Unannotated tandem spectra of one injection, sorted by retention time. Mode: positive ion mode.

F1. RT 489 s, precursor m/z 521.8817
81.030 ... 377; 111.075 ... 292; 173.151 ... 1000; 231.191 ... 406; 233.180 ... 519; 239.087 ... 401
253.136 ... 302; 265.192 ... 358; 275.090 ... 358; 295.200 ... 283; 295.228 ... 547; 296.288 ... 297
310.311 ... 292; 348.154 ... 500; 488.329 ... 283; 504.400 ... 311; 519.375 ... 325; 520.373 ... 542

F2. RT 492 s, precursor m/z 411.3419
97.101 ... 13; 109.098 ... 15; 111.118 ... 6; 125.095 ... 8; 157.105 ... 14; 159.113 ... 11
164.085 ... 15; 169.119 ... 11; 189.014 ... 20; 243.226 ... 15; 296.297 ... 8; 302.139 ... 6
394.397 ... 8; 409.167 ... 13; 409.219 ... 19; 409.291 ... 8; 411.345 ... 1000

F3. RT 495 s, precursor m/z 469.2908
91.049 ... 313; 159.123 ... 1000; 165.093 ... 452; 213.154 ... 600; 233.221 ... 252; 269.134 ... 582
299.220 ... 469; 329.004 ... 270; 355.192 ... 487; 413.256 ... 530; 427.244 ... 469; 433.435 ... 243
466.367 ... 930; 467.374 ... 435

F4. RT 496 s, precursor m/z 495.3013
98.984 ... 39; 123.118 ... 41; 163.143 ... 35; 168.093 ... 30; 173.129 ... 34; 195.100 ... 39
197.226 ... 29; 241.167 ... 45; 271.114 ... 28; 297.229 ... 40; 396.383 ... 33; 413.352 ... 57
430.094 ... 34; 475.366 ... 35; 493.279 ... 30; 493.372 ... 74; 493.416 ... 74; 495.303 ... 1000

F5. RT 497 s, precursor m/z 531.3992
99.081 ... 39; 101.097 ... 70; 115.075 ... 112; 115.111 ... 687; 116.115 ... 33; 117.091 ... 1000
118.095 ... 121; 135.100 ... 50; 173.153 ... 677; 174.156 ... 125; 175.133 ... 779; 176.137 ... 76
231.196 ... 40; 233.175 ... 401; 234.179 ... 53; 291.216 ... 249; 349.257 ... 91; 407.298 ... 44

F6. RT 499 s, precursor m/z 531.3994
101.096 ... 72; 115.076 ... 86; 115.111 ... 539; 116.114 ... 24; 117.091 ... 1000; 118.094 ... 43
159.135 ... 47; 173.153 ... 519; 174.158 ... 53; 175.132 ... 633; 176.137 ... 61; 231.195 ... 52
233.174 ... 389; 234.178 ... 48; 291.219 ... 147; 292.221 ... 30; 349.259 ... 106; 407.301 ... 35

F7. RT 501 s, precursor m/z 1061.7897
101.094 ... 61; 115.112 ... 301; 117.093 ... 124; 159.139 ... 77; 173.154 ... 1000; 177.150 ... 62
191.167 ... 91; 231.195 ... 395; 233.179 ... 83; 249.206 ... 177; 250.209 ... 62; 289.235 ... 135
307.245 ... 66; 347.281 ... 93; 365.285 ... 74; 407.297 ... 68; 465.337 ... 81; 1061.779 ... 166

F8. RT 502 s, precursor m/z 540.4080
115.112 ... 1000; 117.089 ... 283; 173.153 ... 792; 175.133 ... 297; 214.155 ... 149; 231.189 ... 295
233.171 ... 352; 281.302 ... 283; 282.279 ... 823; 299.303 ... 169; 307.242 ... 206; 347.276 ... 173
371.241 ... 330; 429.283 ... 147; 485.350 ... 151; 537.469 ... 216; 537.545 ... 163; 538.537 ... 198

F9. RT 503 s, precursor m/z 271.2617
102.084 ... 400; 164.137 ... 1000; 207.009 ... 613; 241.208 ... 613; 242.189 ... 525; 243.228 ... 388
255.162 ... 650; 269.213 ... 738

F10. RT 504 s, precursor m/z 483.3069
87.049 ... 81; 97.065 ... 56; 98.108 ... 101; 119.087 ... 63; 213.144 ... 69; 239.185 ... 99
256.268 ... 61; 263.127 ... 91; 275.197 ... 52; 309.169 ... 83; 325.161 ... 86; 404.328 ... 51
429.248 ... 57; 443.294 ... 76; 449.426 ... 52; 481.376 ... 170; 481.412 ... 56; 483.304 ... 1000

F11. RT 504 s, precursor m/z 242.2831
167.136 ... 114; 183.102 ... 205; 242.281 ... 1000

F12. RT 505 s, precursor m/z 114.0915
114.091 ... 1000

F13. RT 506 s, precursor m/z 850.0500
115.078 ... 35; 168.089 ... 32; 173.113 ... 28; 277.191 ... 29; 288.193 ... 33; 319.940 ... 67
340.925 ... 25; 385.235 ... 25; 501.023 ... 28; 525.359 ... 37; 543.958 ... 65; 564.984 ... 25
675.975 ... 55; 808.005 ... 1000; 809.010 ... 130; 846.595 ... 25; 847.603 ... 80; 850.050 ... 271

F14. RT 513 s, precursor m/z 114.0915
114.069 ... 29; 114.090 ... 1000

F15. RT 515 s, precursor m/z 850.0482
101.070 ... 35; 117.089 ... 56; 227.202 ... 54; 228.196 ... 31; 275.929 ... 31; 299.927 ... 87
319.932 ... 31; 355.072 ... 77; 431.943 ... 32; 433.330 ... 61; 441.303 ... 38; 543.957 ... 51
635.974 ... 43; 675.984 ... 94; 808.002 ... 1000; 809.002 ... 175; 847.613 ... 67; 850.048 ... 441

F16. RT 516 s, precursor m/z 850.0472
115.074 ... 54; 227.928 ... 91; 228.909 ... 59; 236.972 ... 51; 245.942 ... 93; 270.986 ... 55
299.934 ... 51; 451.956 ... 66; 523.981 ... 41; 543.978 ... 50; 563.971 ... 42; 655.972 ... 105
675.983 ... 141; 808.000 ... 1000; 809.006 ... 173; 846.597 ... 63; 847.623 ... 59; 850.060 ... 216

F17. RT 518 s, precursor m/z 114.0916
114.090 ... 1000; 114.374 ... 47; 114.483 ... 69

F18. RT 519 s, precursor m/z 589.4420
101.096 ... 74; 115.076 ... 98; 115.111 ... 666; 116.115 ... 62; 117.091 ... 1000; 118.095 ... 73
159.138 ... 42; 173.118 ... 42; 173.154 ... 793; 174.156 ... 82; 175.133 ... 821; 176.137 ... 73
231.196 ... 112; 233.175 ... 394; 234.178 ... 58; 291.216 ... 205; 349.259 ... 107; 407.300 ... 56

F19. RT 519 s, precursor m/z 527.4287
107.087 ... 58; 109.103 ... 55; 117.094 ... 63; 123.042 ... 74; 127.146 ... 67; 164.115 ... 53
165.047 ... 45; 173.154 ... 46; 193.079 ... 58; 225.117 ... 55; 225.148 ... 46; 229.217 ... 56
259.223 ... 59; 353.299 ... 47; 483.383 ... 46; 491.429 ... 60; 525.414 ... 110; 527.426 ... 1000

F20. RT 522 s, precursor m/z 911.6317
155.106 ... 203; 211.126 ... 247; 228.201 ... 251; 233.143 ... 214; 233.173 ... 181; 247.174 ... 170
264.166 ... 354; 268.234 ... 181; 283.266 ... 181; 295.268 ... 188; 349.210 ... 207; 383.337 ... 188
465.360 ... 232; 501.330 ... 177; 885.561 ... 247; 909.605 ... 915; 909.639 ... 1000; 911.619 ... 336

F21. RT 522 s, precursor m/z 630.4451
115.111 ... 482; 117.093 ... 350; 173.153 ... 1000; 174.159 ... 261; 175.132 ... 200; 184.100 ... 179
231.188 ... 403; 233.181 ... 572; 234.186 ... 121; 249.208 ... 181; 255.156 ... 222; 290.238 ... 179
291.221 ... 243; 301.219 ... 156; 309.241 ... 132; 326.151 ... 148; 371.126 ... 193; 426.309 ... 125

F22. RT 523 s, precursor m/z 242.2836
109.067 ... 101; 109.104 ... 103; 158.932 ... 47; 163.118 ... 113; 183.179 ... 189; 242.280 ... 1000

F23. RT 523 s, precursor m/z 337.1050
121.104 ... 96; 123.075 ... 60; 124.088 ... 86; 135.117 ... 65; 156.138 ... 109; 193.124 ... 59
239.199 ... 107; 241.212 ... 55; 273.260 ... 91; 291.266 ... 65; 292.274 ... 70; 320.197 ... 92
321.322 ... 215; 335.150 ... 146; 335.178 ... 107; 335.221 ... 122; 335.273 ... 87; 337.102 ... 1000

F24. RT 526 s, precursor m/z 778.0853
175.130 ... 62; 227.205 ... 52; 229.127 ... 53; 254.221 ... 45; 279.979 ... 43; 314.996 ... 49
317.944 ... 79; 337.935 ... 52; 449.951 ... 99; 469.960 ... 68; 561.962 ... 66; 563.003 ... 51
693.990 ... 1000; 694.990 ... 209; 695.999 ... 53; 736.043 ... 405; 774.583 ... 57; 778.088 ... 359

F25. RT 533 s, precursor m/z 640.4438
101.095 ... 34; 115.112 ... 164; 117.090 ... 44; 173.156 ... 86; 174.158 ... 35; 214.157 ... 33
231.199 ... 24; 232.204 ... 18; 233.175 ... 28; 243.176 ... 36; 289.235 ... 20; 301.218 ... 26
301.720 ... 18; 369.256 ... 25; 503.349 ... 20; 637.966 ... 120; 638.465 ... 72; 640.442 ... 1000

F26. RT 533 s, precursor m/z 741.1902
167.058 ... 94; 221.086 ... 90; 239.092 ... 167; 281.047 ... 214; 283.042 ... 92; 299.060 ... 1000
300.065 ... 295; 301.060 ... 183; 344.974 ... 149; 355.067 ... 187; 357.061 ... 101; 359.028 ... 357
416.047 ... 101; 417.053 ... 126; 429.086 ... 340; 503.108 ... 452; 504.108 ... 251; 505.110 ... 199

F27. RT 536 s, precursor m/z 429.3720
146.103 ... 282; 150.092 ... 155; 161.104 ... 146; 163.124 ... 161; 165.091 ... 758; 166.094 ... 260
175.110 ... 173; 179.107 ... 282; 189.128 ... 203; 203.127 ... 439; 217.161 ... 203; 246.223 ... 203
247.166 ... 148; 251.150 ... 179; 257.186 ... 185; 289.219 ... 167; 304.239 ... 173; 429.376 ... 1000

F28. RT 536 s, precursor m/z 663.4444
117.091 ... 207; 234.176 ... 77; 251.050 ... 197; 327.077 ... 357; 328.083 ... 117; 383.140 ... 555
384.138 ... 78; 384.167 ... 101; 439.201 ... 404; 440.216 ... 188; 495.264 ... 1000; 496.264 ... 215
551.331 ... 469; 552.343 ... 136; 607.399 ... 199; 608.397 ... 89; 609.413 ... 161; 663.453 ... 742

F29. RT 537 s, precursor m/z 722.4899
124.085 ... 44; 228.097 ... 47; 251.046 ... 61; 327.088 ... 187; 328.079 ... 61; 383.140 ... 169
384.150 ... 77; 439.205 ... 222; 440.203 ... 129; 495.264 ... 575; 496.273 ... 138; 551.323 ... 370
552.329 ... 132; 607.386 ... 266; 608.389 ... 96; 663.452 ... 1000; 664.452 ... 402; 665.458 ... 59

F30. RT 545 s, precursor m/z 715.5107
87.046 ... 318; 115.112 ... 240; 132.103 ... 331; 149.092 ... 219; 173.155 ... 1000; 175.137 ... 306
203.133 ... 302; 207.103 ... 302; 228.032 ... 450; 233.175 ... 731; 248.196 ... 198; 252.181 ... 211
261.171 ... 351; 291.218 ... 343; 357.078 ... 198; 389.288 ... 388; 710.575 ... 240; 715.517 ... 905

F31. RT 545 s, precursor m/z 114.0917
114.092 ... 1000; 114.506 ... 109

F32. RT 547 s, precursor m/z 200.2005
200.200 ... 1000

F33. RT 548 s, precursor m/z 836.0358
101.096 ... 131; 145.095 ... 182; 175.133 ... 265; 203.127 ... 173; 225.163 ... 162; 233.165 ... 175
234.163 ... 153; 281.247 ... 1000; 282.245 ... 160; 303.233 ... 151; 322.214 ... 136; 407.307 ... 162
431.945 ... 133; 506.326 ... 131; 675.982 ... 164; 807.995 ... 468; 833.567 ... 179; 836.039 ... 455

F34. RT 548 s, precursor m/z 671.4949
101.089 ... 793; 166.062 ... 659; 166.092 ... 768; 167.074 ... 793; 167.101 ... 659; 175.135 ... 597
203.129 ... 854; 266.998 ... 695; 267.226 ... 597; 283.037 ... 585; 341.150 ... 597; 355.072 ... 610
414.250 ... 634; 426.332 ... 963; 431.444 ... 744; 559.369 ... 610; 669.458 ... 1000; 669.501 ... 903

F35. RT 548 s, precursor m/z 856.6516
115.115 ... 86; 121.066 ... 63; 159.119 ... 86; 163.078 ... 73; 173.152 ... 72; 180.185 ... 58
193.121 ... 62; 212.136 ... 62; 233.190 ... 214; 234.196 ... 76; 263.241 ... 100; 277.219 ... 209
278.217 ... 83; 281.244 ... 1000; 282.250 ... 328; 380.083 ... 67; 407.303 ... 63; 856.652 ... 698

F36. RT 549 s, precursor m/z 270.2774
97.065 ... 155; 158.154 ... 176; 160.085 ... 142; 181.163 ... 103; 195.130 ... 82; 210.160 ... 86
213.140 ... 140; 230.139 ... 88; 251.108 ... 112; 251.203 ... 120; 270.276 ... 1000

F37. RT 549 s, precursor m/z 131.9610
103.956 ... 124; 114.058 ... 84; 121.965 ... 1000; 131.962 ... 114

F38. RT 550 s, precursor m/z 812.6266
87.041 ... 48; 101.095 ... 33; 121.097 ... 35; 131.108 ... 46; 159.104 ... 37; 175.139 ... 58
213.183 ... 34; 219.212 ... 46; 233.171 ... 93; 261.169 ... 45; 277.217 ... 99; 281.205 ... 35
281.248 ... 1000; 282.254 ... 166; 303.238 ... 36; 729.976 ... 49; 809.641 ... 46; 812.621 ... 628

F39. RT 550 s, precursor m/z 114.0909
114.090 ... 1000; 114.136 ... 47

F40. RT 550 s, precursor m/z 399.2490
101.098 ... 169; 153.094 ... 183; 195.144 ... 230; 199.073 ... 237; 209.158 ... 298; 299.158 ... 614
300.161 ... 186; 334.198 ... 139; 352.419 ... 54; 396.399 ... 186; 397.424 ... 376; 399.254 ... 1000

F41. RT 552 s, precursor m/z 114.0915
86.062 ... 103; 114.090 ... 1000

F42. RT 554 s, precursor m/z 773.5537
87.044 ... 33; 115.077 ... 18; 117.090 ... 38; 149.136 ... 18; 237.223 ... 19; 241.173 ... 20
279.175 ... 18; 281.246 ... 40; 282.251 ... 19; 283.249 ... 20; 291.211 ... 20; 304.252 ... 22
429.950 ... 22; 693.990 ... 145; 736.022 ... 17; 770.589 ... 43; 771.583 ... 21; 773.554 ... 1000

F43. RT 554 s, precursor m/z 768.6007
135.122 ... 81; 157.119 ... 91; 171.106 ... 62; 173.167 ... 97; 175.146 ... 104; 177.112 ... 113
183.090 ... 66; 203.128 ... 124; 233.189 ... 154; 281.249 ... 1000; 282.252 ... 111; 355.252 ... 77
371.228 ... 101; 521.526 ... 80; 527.352 ... 143; 600.442 ... 67; 707.549 ... 77; 768.595 ... 456

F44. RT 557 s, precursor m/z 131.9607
117.959 ... 182; 121.966 ... 1000; 123.963 ... 106

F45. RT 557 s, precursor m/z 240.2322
239.084 ... 46; 239.164 ... 281; 240.230 ... 1000

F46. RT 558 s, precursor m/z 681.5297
115.070 ... 27; 115.110 ... 224; 117.091 ... 120; 118.090 ... 28; 120.086 ... 27; 173.156 ... 166
175.133 ... 121; 213.162 ... 30; 227.196 ... 29; 231.196 ... 59; 232.919 ... 30; 233.174 ... 89
281.246 ... 222; 282.252 ... 133; 289.238 ... 38; 307.243 ... 52; 599.946 ... 27; 681.523 ... 1000

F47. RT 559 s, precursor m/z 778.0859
113.132 ... 47; 117.093 ... 45; 175.131 ... 86; 234.974 ... 50; 263.947 ... 56; 293.223 ... 47
297.274 ... 55; 297.939 ... 71; 317.936 ... 87; 338.926 ... 46; 449.964 ... 73; 477.951 ... 55
495.262 ... 55; 541.966 ... 48; 693.986 ... 1000; 695.001 ... 138; 736.048 ... 258; 778.085 ... 366

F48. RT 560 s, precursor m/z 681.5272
107.086 ... 45; 115.118 ... 46; 117.093 ... 97; 173.152 ... 98; 175.131 ... 52; 219.214 ... 57
231.188 ... 39; 233.179 ... 39; 269.718 ... 42; 277.213 ... 70; 281.245 ... 322; 282.246 ... 104
315.180 ... 42; 332.299 ... 40; 597.941 ... 90; 679.415 ... 40; 679.586 ... 49; 681.527 ... 1000

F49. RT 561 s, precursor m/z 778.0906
132.107 ... 66; 173.154 ... 57; 175.132 ... 51; 215.161 ... 56; 225.931 ... 50; 245.937 ... 59
257.171 ... 49; 297.935 ... 124; 337.955 ... 55; 379.034 ... 52; 429.960 ... 56; 439.989 ... 63
561.973 ... 151; 693.995 ... 1000; 694.198 ... 48; 694.981 ... 176; 736.053 ... 156; 778.084 ... 206

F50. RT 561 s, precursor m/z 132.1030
121.966 ... 1000; 127.689 ... 48; 132.100 ... 246

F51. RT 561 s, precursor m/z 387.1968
85.065 ... 107; 97.068 ... 153; 137.096 ... 134; 194.158 ... 96; 299.059 ... 74; 309.209 ... 143
327.072 ... 45; 331.000 ... 108; 337.262 ... 78; 385.184 ... 119; 385.220 ... 103; 385.261 ... 181
385.300 ... 112; 387.198 ... 1000

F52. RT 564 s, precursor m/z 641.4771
181.080 ... 59; 218.113 ... 79; 233.171 ... 120; 249.144 ... 57; 253.272 ... 78; 275.086 ... 72
281.251 ... 67; 297.280 ... 66; 307.277 ... 73; 311.252 ... 110; 355.183 ... 57; 368.390 ... 65
482.217 ... 78; 637.512 ... 75; 638.501 ... 331; 639.503 ... 223; 639.663 ... 75; 641.476 ... 1000

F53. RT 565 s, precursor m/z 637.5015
115.109 ... 135; 165.048 ... 72; 179.178 ... 61; 193.108 ... 147; 219.202 ... 89; 228.111 ... 133
233.173 ... 105; 241.151 ... 65; 279.203 ... 66; 307.252 ... 94; 320.236 ... 101; 337.274 ... 87
358.270 ... 72; 393.287 ... 77; 461.001 ... 119; 467.335 ... 65; 635.465 ... 82; 637.498 ... 1000

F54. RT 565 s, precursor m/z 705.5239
101.095 ... 78; 115.075 ... 143; 115.112 ... 648; 117.091 ... 822; 118.095 ... 76; 173.154 ... 1000
174.157 ... 96; 175.133 ... 675; 176.136 ... 63; 231.195 ... 220; 232.196 ... 53; 233.174 ... 536
234.177 ... 74; 289.238 ... 52; 291.216 ... 265; 349.261 ... 156; 407.300 ... 103; 465.342 ... 64

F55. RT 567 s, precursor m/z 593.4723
117.089 ... 36; 179.094 ... 59; 237.233 ... 51; 263.241 ... 37; 281.238 ... 44; 282.254 ... 56
299.316 ... 34; 300.240 ... 45; 310.311 ... 119; 325.045 ... 65; 341.278 ... 55; 356.073 ... 60
377.152 ... 39; 399.284 ... 31; 430.293 ... 47; 469.318 ... 63; 552.043 ... 30; 593.472 ... 1000

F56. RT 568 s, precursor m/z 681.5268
97.101 ... 57; 115.079 ... 77; 176.139 ... 55; 185.078 ... 62; 192.169 ... 73; 233.179 ... 72
243.082 ... 42; 243.890 ... 43; 291.208 ... 39; 376.276 ... 47; 457.196 ... 46; 531.261 ... 52
545.407 ... 41; 597.956 ... 79; 599.947 ... 63; 679.417 ... 52; 679.528 ... 41; 681.531 ... 1000

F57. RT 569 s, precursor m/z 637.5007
139.071 ... 37; 192.154 ... 34; 231.180 ... 31; 233.176 ... 31; 251.244 ... 30; 333.870 ... 10
353.231 ... 22; 360.295 ... 18; 401.288 ... 17; 411.216 ... 25; 424.382 ... 20; 560.420 ... 23
561.355 ... 21; 618.583 ... 20; 620.555 ... 35; 635.411 ... 37; 635.487 ... 16; 637.505 ... 1000

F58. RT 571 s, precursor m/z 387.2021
109.093 ... 181; 127.113 ... 181; 185.898 ... 51; 225.230 ... 139; 255.129 ... 157; 283.159 ... 93
327.008 ... 67; 338.830 ... 43; 340.796 ... 48; 385.234 ... 59; 385.264 ... 205; 385.298 ... 91
387.200 ... 1000

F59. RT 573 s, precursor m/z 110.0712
110.069 ... 1000

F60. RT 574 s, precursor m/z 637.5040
114.055 ... 187; 124.095 ... 225; 160.119 ... 146; 215.180 ... 111; 238.076 ... 193; 293.139 ... 105
297.288 ... 193; 307.147 ... 82; 323.097 ... 187; 351.150 ... 126; 355.167 ... 149; 399.244 ... 99
410.120 ... 53; 412.085 ... 187; 616.523 ... 67; 619.643 ... 228; 635.140 ... 137; 637.504 ... 1000

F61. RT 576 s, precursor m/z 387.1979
178.156 ... 358; 237.112 ... 318; 237.189 ... 696; 269.257 ... 284; 287.972 ... 122; 297.155 ... 378
309.276 ... 365; 327.080 ... 223; 327.178 ... 453; 343.059 ... 345; 358.064 ... 419; 385.208 ... 385
385.257 ... 1000; 385.295 ... 216

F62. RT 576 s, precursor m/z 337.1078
97.011 ... 842; 174.101 ... 446; 207.097 ... 604; 212.213 ... 446; 291.223 ... 346; 295.202 ... 465
306.972 ... 178; 335.178 ... 505; 335.324 ... 752; 337.109 ... 1000

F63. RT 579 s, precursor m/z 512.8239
83.051 ... 711; 114.089 ... 807; 123.077 ... 1000; 124.083 ... 566; 206.991 ... 832; 213.109 ... 675
228.231 ... 626; 235.131 ... 566; 237.105 ... 470; 249.115 ... 603; 249.791 ... 626; 331.177 ... 699
360.995 ... 458; 368.913 ... 470; 437.009 ... 603; 456.360 ... 614; 489.805 ... 494; 511.302 ... 422

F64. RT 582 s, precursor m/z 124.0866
105.955 ... 40; 121.969 ... 11; 124.088 ... 1000

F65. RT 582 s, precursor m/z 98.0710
80.939 ... 70; 98.071 ... 1000

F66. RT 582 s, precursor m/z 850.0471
158.965 ... 284; 226.953 ... 561; 242.918 ... 211; 258.958 ... 220; 352.789 ... 315; 352.903 ... 203
359.944 ... 224; 391.929 ... 319; 441.065 ... 198; 543.976 ... 207; 558.864 ... 267; 566.890 ... 216
614.812 ... 418; 655.946 ... 358; 697.097 ... 246; 781.851 ... 216; 807.985 ... 1000; 815.934 ... 190

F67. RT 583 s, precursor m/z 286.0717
163.008 ... 131; 181.007 ... 205; 183.081 ... 220; 204.025 ... 239; 206.011 ... 208; 227.033 ... 1000
227.097 ... 143; 229.040 ... 147; 240.222 ... 205; 241.152 ... 147; 243.235 ... 182; 246.040 ... 197
247.021 ... 228; 261.895 ... 162; 263.918 ... 147; 281.893 ... 96; 282.872 ... 201; 286.076 ... 876

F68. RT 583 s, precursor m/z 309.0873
90.974 ... 111; 98.987 ... 103; 139.987 ... 107; 164.872 ... 107; 210.014 ... 210; 214.925 ... 136
228.018 ... 186; 228.890 ... 95; 231.022 ... 105; 240.870 ... 148; 252.902 ... 107; 266.043 ... 124
268.065 ... 1000; 269.070 ... 118; 270.061 ... 359; 283.865 ... 148; 286.033 ... 97; 309.088 ... 542

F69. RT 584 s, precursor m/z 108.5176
80.943 ... 290; 87.006 ... 1000; 90.950 ... 365; 93.960 ... 97; 95.015 ... 333; 96.007 ... 484
98.013 ... 360; 98.943 ... 694; 106.961 ... 349

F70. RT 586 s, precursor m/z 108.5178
80.942 ... 513; 86.007 ... 413; 87.006 ... 347; 90.946 ... 373; 98.013 ... 1000; 98.943 ... 307
99.132 ... 87

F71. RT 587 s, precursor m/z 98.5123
78.000 ... 131; 87.003 ... 1000; 90.943 ... 116; 96.015 ... 149

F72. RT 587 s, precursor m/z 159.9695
97.967 ... 473; 97.993 ... 64; 113.968 ... 222; 114.968 ... 74; 115.917 ... 89; 115.980 ... 302
116.983 ... 56; 117.977 ... 39; 131.977 ... 119; 131.998 ... 54; 133.991 ... 161; 135.945 ... 63
141.955 ... 247; 142.962 ... 23; 147.970 ... 67; 148.992 ... 63; 149.976 ... 63; 159.973 ... 1000

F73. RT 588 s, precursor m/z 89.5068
77.997 ... 58; 87.005 ... 1000; 87.037 ... 23; 87.069 ... 12

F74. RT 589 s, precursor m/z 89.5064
77.999 ... 103; 79.013 ... 27; 87.004 ... 1000; 87.894 ... 16

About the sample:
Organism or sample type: Homo sapiens
MS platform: maXis
Preparation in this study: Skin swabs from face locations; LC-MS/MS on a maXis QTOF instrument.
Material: facial skin swab
Time: day 14, 84 hours after use
Treatment: Colgate facial cleanser
Dataset: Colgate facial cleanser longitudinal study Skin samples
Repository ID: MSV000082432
